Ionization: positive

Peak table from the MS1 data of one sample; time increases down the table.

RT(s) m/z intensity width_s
440 103.965 9.1e0 12
440 190.922 4.1e0 14
441 226.180 1.5e1 10
441 144.961 1.0e1 11
441 161.971 1.0e1 17
442 171.152 1.0e1 12
442 257.134 8.9e0 6
442 322.990 6.1e0 9
443 142.992 2.2e1 21
443 181.928 1.0e1 10
443 391.278 7.5e0 8
444 141.987 1.6e1 8
444 157.999 1.5e1 5
444 147.953 1.2e1 12
444 264.233 8.1e0 9
445 185.924 1.4e1 13
447 116.961 1.1e1 9
447 127.964 4.1e0 11
449 223.989 9.1e0 8
449 128.031 5.7e0 9
450 250.857 8.1e0 9
452 292.879 5.1e0 8
453 124.961 1.3e1 18
453 100.084 1.0e1 9
453 111.967 7.1e0 13
454 178.988 1.8e1 19
454 241.876 1.1e1 15
454 144.963 7.7e0 8
454 102.090 5.3e0 10
454 100.405 5.1e0 7
454 121.958 3.0e0 4
455 187.924 2.1e1 12
455 102.505 1.5e1 30
455 297.093 1.1e1 11
455 183.925 9.1e0 5
455 256.857 6.1e0 9
455 106.905 5.1e0 9
456 159.966 1.2e1 37
457 128.953 2.3e1 33
458 243.886 1.7e1 9
458 135.965 1.6e1 8
458 155.002 1.2e1 5
458 153.126 7.1e0 8
459 142.991 1.7e1 13
459 127.969 6.1e0 6
460 245.878 1.1e1 7
461 109.968 1.6e1 38
461 184.926 1.3e1 9
461 126.971 1.1e1 10
461 161.973 9.1e0 7
462 313.899 1.1e1 13
462 153.133 8.1e0 10
462 101.072 8.0e0 13
462 171.148 5.0e0 7
463 100.959 2.1e1 34
464 243.882 1.9e1 37
464 158.002 1.3e1 12
464 291.215 8.1e0 6
464 130.006 4.1e0 7
464 135.934 3.0e0 6
465 153.963 1.4e1 20
465 108.518 1.2e1 9
465 259.853 9.0e0 7
465 155.968 8.9e0 15
465 100.608 3.0e0 9
466 108.962 2.1e1 60
466 185.926 1.9e1 8
466 297.080 1.0e1 14
466 121.960 5.1e0 9
467 116.971 1.7e1 9
467 178.990 1.5e1 11
467 481.674 9.2e0 10
468 187.927 2.8e1 31
468 128.950 1.9e1 17
468 223.059 7.0e0 7
468 103.960 6.1e0 11
469 118.964 9.1e0 18
470 252.862 9.1e0 7
470 248.865 5.1e0 12
471 267.899 1.3e1 6
471 181.923 1.1e1 14
471 183.970 8.1e0 9
471 204.963 6.1e0 9
472 298.853 1.1e1 7
472 304.851 1.1e1 8
472 109.514 5.1e0 30
472 131.970 5.1e0 9
472 215.905 3.0e0 8
474 293.887 9.5e0 8
474 131.970 5.1e0 9
475 128.031 7.1e0 11
475 100.402 7.1e0 14
475 100.744 3.0e0 7
477 304.863 1.3e1 10
477 159.965 1.1e1 16
478 112.957 2.0e1 27
478 297.082 1.4e1 11
478 302.861 1.3e1 7
478 111.519 1.2e1 14
478 181.927 1.2e1 8
478 111.969 9.1e0 4
480 153.128 9.1e0 18
480 146.959 4.1e0 7
481 335.051 9.1e0 8
482 250.864 1.0e1 15
483 317.047 9.1e0 4
483 179.067 5.1e0 9
484 109.969 1.7e1 29
485 178.990 1.8e1 14
485 108.514 1.2e1 33
486 145.925 1.1e1 8
486 101.069 9.1e0 19
487 245.882 1.2e1 21
487 102.006 7.1e0 18
488 243.888 2.6e1 20
488 130.967 2.0e1 30
488 114.971 1.9e1 10
488 408.988 1.8e1 16
488 521.116 1.4e1 8
488 147.948 1.4e1 11
488 291.895 1.2e1 7
488 106.515 5.1e0 8
488 105.957 4.1e0 5
489 119.958 1.6e1 31
489 181.927 1.2e1 6
489 268.890 5.1e0 13
490 243.883 2.0e1 9
490 124.958 1.4e1 13
491 135.970 2.2e1 33
491 142.990 2.1e1 9
491 184.921 1.8e1 8
491 171.963 6.1e0 9
492 128.953 2.3e1 34
492 103.964 9.1e0 13
492 127.966 5.1e0 6
492 406.789 4.1e0 9
493 178.994 1.7e1 10
493 116.970 9.4e0 12
494 259.854 1.0e1 13
495 149.933 1.4e1 5
497 144.962 6.2e0 8
498 100.957 2.2e1 16
498 185.925 1.7e1 6
498 189.925 1.0e1 9
499 182.964 2.8e1 7
499 250.868 1.4e1 8
500 221.079 6.7e0 8
500 239.895 3.0e0 6
501 243.880 2.4e1 5
501 153.961 1.8e1 40
501 297.087 1.5e1 12
501 211.430 1.1e1 7
502 135.971 2.3e1 26
502 235.101 1.3e1 11
502 101.098 7.1e0 9
502 100.077 5.1e0 9
503 181.121 1.9e1 7
503 119.959 1.8e1 13
503 114.971 1.5e1 11
503 185.987 1.1e1 11
503 199.135 1.0e1 10
503 303.889 8.1e0 8
503 128.031 7.1e0 22
504 223.062 1.5e1 11
505 187.923 2.1e1 22
505 110.979 9.2e0 8
505 161.967 9.1e0 13
506 102.957 8.1e0 13
506 153.126 7.2e0 11
508 223.068 1.9e1 8
508 102.013 8.1e0 5
508 113.016 7.1e0 12
509 297.078 1.6e1 10
509 260.885 1.2e1 6
509 195.989 5.1e0 7
510 112.955 1.6e1 8
510 102.505 1.5e1 4
510 241.879 8.1e0 10
510 108.905 4.1e0 9
511 124.960 1.5e1 7
511 387.178 1.5e1 9
511 126.967 1.5e1 19
511 130.965 1.2e1 18
511 159.967 1.2e1 10
511 118.967 1.1e1 9
512 225.875 4.1e0 6
513 142.993 1.5e1 12
513 555.242 1.1e1 12
513 391.288 8.8e0 19
513 128.031 7.1e0 22
513 239.888 5.1e0 12
513 110.012 3.0e0 9
514 116.969 1.6e1 9
514 108.515 1.3e1 19
515 119.960 2.0e1 11
515 158.001 1.0e1 11
515 298.860 1.0e1 9
515 285.913 7.1e0 8
516 102.009 6.1e0 7
516 146.955 6.1e0 19
517 108.964 1.7e1 15
517 241.882 1.3e1 6
517 118.965 7.1e0 12
518 158.005 1.5e1 31
518 202.429 4.1e0 9
520 101.074 1.4e1 17
520 109.514 6.1e0 15
521 185.925 2.0e1 23
521 128.955 1.7e1 8
521 189.930 1.1e1 6
521 133.930 6.1e0 12
522 183.925 1.6e1 23
522 130.969 1.2e1 11
522 211.432 7.1e0 8
523 111.521 1.2e1 13
524 188.424 5.1e0 6
525 109.967 1.6e1 16
525 100.961 1.5e1 8
526 182.966 2.4e1 9
526 102.010 1.2e1 7
526 126.965 1.0e1 9
526 171.146 8.1e0 7
526 149.988 6.1e0 10
527 102.506 1.7e1 8
527 252.860 6.1e0 8
528 243.882 2.4e1 17
528 108.516 1.3e1 12
530 142.991 2.3e1 9
530 155.010 1.0e1 8
530 267.896 1.0e1 9
530 110.963 9.2e0 8
531 159.966 1.2e1 9
531 102.509 1.0e1 8
531 221.078 5.1e0 9
532 108.960 1.3e1 13
532 482.820 6.1e0 9
532 100.410 6.1e0 7
533 100.051 3.0e0 10
534 128.948 1.3e1 13
534 146.955 6.1e0 9
535 108.964 1.4e1 11
535 153.122 1.2e1 8
535 261.847 7.1e0 7
535 611.629 3.0e0 5
536 158.002 1.2e1 18
536 185.984 6.1e0 14
536 102.008 5.1e0 12
537 114.963 2.8e1 18
538 370.167 1.2e1 8
538 129.050 7.1e0 8
539 791.369 2.8e1 3
539 147.063 1.3e1 11
539 161.971 1.1e1 14
539 155.976 7.1e0 8
539 608.724 5.1e0 8
540 182.963 2.3e1 20
540 181.924 1.4e1 10
540 119.960 1.2e1 7
540 326.038 9.1e0 7
541 194.997 1.4e1 12
541 515.047 1.4e1 6
541 879.275 5.1e0 7
542 185.921 1.7e1 11
542 114.971 1.5e1 11
542 425.122 1.5e1 7
542 112.958 1.3e1 10
542 183.923 9.1e0 11
543 223.049 1.8e1 8
543 241.883 1.4e1 9
543 468.227 1.0e1 9
543 420.233 9.1e0 11
543 295.880 6.1e0 10
544 181.929 2.0e1 7
544 130.963 1.2e1 10
544 877.276 1.0e1 11
545 385.162 1.4e1 8
545 144.966 1.0e1 10
545 543.019 1.0e1 8
546 493.110 1.8e1 6
546 112.955 1.6e1 11
546 321.040 1.4e1 10
546 109.967 1.0e1 7
546 149.937 1.0e1 13
547 202.985 2.8e1 19
547 875.276 1.5e1 8
547 158.005 1.3e1 10
547 116.968 1.1e1 7
547 829.278 9.1e0 7
547 244.887 5.1e0 5
548 127.038 1.1e1 10
549 471.247 2.7e1 15
549 487.103 2.7e1 11
549 482.094 2.4e1 7
549 172.974 2.2e1 8
549 513.058 1.7e1 6
549 184.924 1.7e1 15
549 130.967 1.5e1 8
549 267.895 1.5e1 10
549 108.961 1.4e1 10
549 124.961 1.1e1 28
549 223.992 8.5e0 11
549 609.224 7.1e0 5
549 183.918 7.1e0 8
550 415.133 2.8e1 16
550 102.089 2.3e1 3
550 515.066 1.5e1 6
550 391.279 1.3e1 6
550 313.912 8.1e0 5
551 237.010 1.8e1 14
551 590.017 9.1e0 8
551 300.858 7.5e0 11
552 101.073 1.5e1 14
552 185.988 6.8e0 6
553 112.961 1.4e1 21
553 155.970 1.0e1 6
553 110.952 6.8e0 9
554 108.515 1.2e1 13
554 159.965 9.1e0 6
554 189.925 9.1e0 10
555 109.974 1.1e1 14
555 112.515 5.5e0 7
556 113.014 1.0e1 9
557 119.956 1.4e1 13
558 108.963 1.8e1 32
558 313.914 7.1e0 5
558 128.028 5.1e0 5
559 102.507 1.7e1 28
559 236.945 7.1e0 9
559 160.951 4.1e0 6
560 126.969 1.3e1 11
560 296.868 6.1e0 7
560 242.276 5.5e0 10
561 182.961 2.5e1 18
561 184.925 1.8e1 7
561 103.961 1.0e1 51
561 179.068 9.1e0 6
561 489.096 7.1e0 9
561 211.426 7.1e0 7
562 118.959 1.2e1 8
563 243.885 2.6e1 11
563 127.972 5.0e0 9
564 313.907 1.1e1 11
564 183.925 1.0e1 8
565 241.882 1.4e1 22
565 306.891 1.0e1 9
566 153.960 1.7e1 24
566 288.286 9.1e0 6
567 108.958 1.0e1 9
569 119.957 1.7e1 28
569 118.963 7.6e0 9
570 142.991 2.0e1 11
570 185.925 1.7e1 28
570 130.967 1.6e1 13
570 304.864 1.2e1 6
570 155.969 1.1e1 4
570 121.061 4.1e0 7
571 183.931 1.1e1 8
571 110.978 8.1e0 8
571 100.233 5.1e0 9
572 184.929 1.4e1 8
573 297.081 1.3e1 8
573 328.848 6.1e0 8
574 182.960 2.3e1 10
574 243.882 2.2e1 12
574 245.880 1.1e1 8
575 112.517 1.2e1 9
576 183.924 1.1e1 8
576 106.903 4.1e0 5
577 261.854 7.1e0 14
578 128.951 2.1e1 8
578 149.941 1.3e1 10
580 100.959 2.0e1 48
580 256.855 6.1e0 8
582 204.968 1.0e1 9
583 114.966 2.3e1 22
583 209.185 1.3e1 7
583 110.975 7.0e0 12
585 128.953 1.8e1 6
585 130.969 1.7e1 14
585 109.967 1.3e1 29
585 101.071 9.1e0 12
585 146.961 8.1e0 9
586 125.967 2.0e1 17
586 124.959 1.2e1 11
586 281.051 1.1e1 16
586 118.962 1.0e1 11
587 182.963 2.2e1 13
588 209.189 2.3e1 18
588 391.278 1.6e1 6
588 112.517 8.1e0 8
588 266.894 5.1e0 8
589 184.926 1.7e1 15
589 158.002 1.5e1 14
589 103.961 9.1e0 17
590 119.960 1.8e1 12
590 179.072 9.1e0 6
590 135.930 7.1e0 10
591 300.861 7.9e0 8
591 285.859 6.1e0 6
591 274.880 4.1e0 5
